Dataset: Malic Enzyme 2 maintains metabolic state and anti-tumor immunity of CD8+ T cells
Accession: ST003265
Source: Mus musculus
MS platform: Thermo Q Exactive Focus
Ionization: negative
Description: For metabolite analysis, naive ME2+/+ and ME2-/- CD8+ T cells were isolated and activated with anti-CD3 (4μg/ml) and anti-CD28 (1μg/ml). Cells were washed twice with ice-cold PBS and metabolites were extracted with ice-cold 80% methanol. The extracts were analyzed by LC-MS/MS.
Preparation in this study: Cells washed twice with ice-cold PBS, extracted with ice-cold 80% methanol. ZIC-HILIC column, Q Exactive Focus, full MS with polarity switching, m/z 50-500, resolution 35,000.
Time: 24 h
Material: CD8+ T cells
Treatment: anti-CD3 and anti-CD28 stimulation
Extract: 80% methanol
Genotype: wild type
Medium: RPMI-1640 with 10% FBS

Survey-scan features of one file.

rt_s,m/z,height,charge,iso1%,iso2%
124,339.201,8.6e6,1,22,4
124,94.981,6.7e6,-,-,-
125,311.169,1.7e7,1,18,4
125,325.185,1.3e7,1,20,4
125,119.017,3.5e6,-,-,-
126,297.154,4.3e6,1,18,4
127,114.936,6.1e6,-,-,-
128,116.935,5.5e6,1,3,-
131,321.175,8.0e6,1,15,5
132,114.937,9.9e6,1,3,59
133,126.905,3.3e6,-,-,-
134,94.981,6.0e6,-,-,-
135,116.907,3.3e6,1,1,-
138,371.060,3.0e6,1,22,5
139,119.017,3.2e6,-,-,-
145,491.343,8.8e6,1,30,7
145,327.234,2.9e6,1,25,-
145,331.265,9.7e6,1,23,2
145,141.017,3.5e6,-,-,-
145,146.966,2.2e6,-,-,-
146,329.249,2.8e6,1,28,-
147,303.234,9.4e6,1,23,-
147,333.229,4.4e6,1,14,8
147,119.017,3.6e6,-,-,-
147,305.249,3.4e6,1,25,-
147,307.265,2.1e6,1,20,-
148,283.265,1.1e8,1,19,1
148,205.160,3.4e7,1,15,1
148,281.249,2.1e7,1,20,5
148,114.936,4.6e6,-,-,-
149,219.176,3.0e6,1,19,-
149,126.905,2.3e6,-,-,-
150,543.298,2.5e7,1,34,7
150,242.177,1.9e7,1,13,1
150,279.233,8.0e6,1,21,1
150,157.124,4.8e6,1,11,-
150,297.048,2.3e6,-,-,-
151,255.234,2.1e8,1,17,1
151,211.134,3.3e6,1,11,-
152,223.029,4.2e7,1,12,20
152,374.246,1.9e7,1,22,3
152,253.218,2.7e6,1,18,21
153,241.218,2.7e6,1,16,-
154,223.029,9.2e7,1,5,9
154,239.060,7.3e7,1,6,9
154,224.028,1.3e7,1,5,7
154,240.060,1.1e7,1,7,8
155,227.202,1.0e7,1,16,-
155,146.966,6.3e6,-,-,-
156,473.219,2.2e7,1,28,5
158,331.265,3.9e6,1,27,-
159,303.233,4.3e6,1,23,3
160,199.171,4.9e6,1,12,-
163,114.936,3.7e6,-,-,-
163,126.905,3.3e6,-,-,-
169,223.029,6.0e7,-,-,-
170,146.966,5.8e6,-,-,-
173,223.029,5.9e7,-,-,-
173,353.050,1.6e7,1,20,-
173,225.026,5.9e6,-,-,-
175,192.049,1.3e7,-,-,-
175,157.124,3.8e6,1,11,-
175,114.936,3.5e6,-,-,-
175,211.134,2.6e6,1,13,-
177,192.049,3.2e7,1,11,5
177,289.102,9.0e6,1,15,5
177,74.007,3.0e6,-,-,-
177,418.070,2.1e6,1,16,5
178,333.092,1.7e7,1,17,5
178,498.291,1.2e7,1,27,4
178,143.108,3.3e6,1,9,-
178,146.966,3.2e6,-,-,-
178,126.905,2.8e6,-,-,-
181,307.113,1.4e7,1,17,4
181,840.578,1.2e7,1,53,19
181,866.594,6.1e6,1,50,-
181,864.578,3.2e6,1,48,-
181,868.608,3.1e6,1,48,14
182,242.177,8.2e6,1,14,-
182,816.578,2.9e6,1,46,-
183,436.284,2.4e6,1,25,-
184,480.311,9.4e6,1,24,3
184,141.017,7.7e6,-,-,-
184,94.981,6.8e6,-,-,-
184,582.379,5.0e6,1,34,6
184,554.348,5.0e6,1,31,4
184,119.017,3.9e6,-,-,-
184,452.279,2.8e6,1,24,-
188,146.966,3.1e6,-,-,-
198,94.981,5.5e6,-,-,-
199,141.017,8.3e6,1,4,-
203,141.017,7.9e6,-,-,-
204,146.966,3.5e6,-,-,-
206,192.049,2.3e6,1,10,-
209,92.928,3.0e6,-,-,-
211,209.949,6.8e6,1,13,14
212,92.928,4.8e6,-,-,-
213,94.925,3.6e6,-,-,-
214,92.928,5.2e6,-,-,-
217,94.925,4.5e6,-,-,-
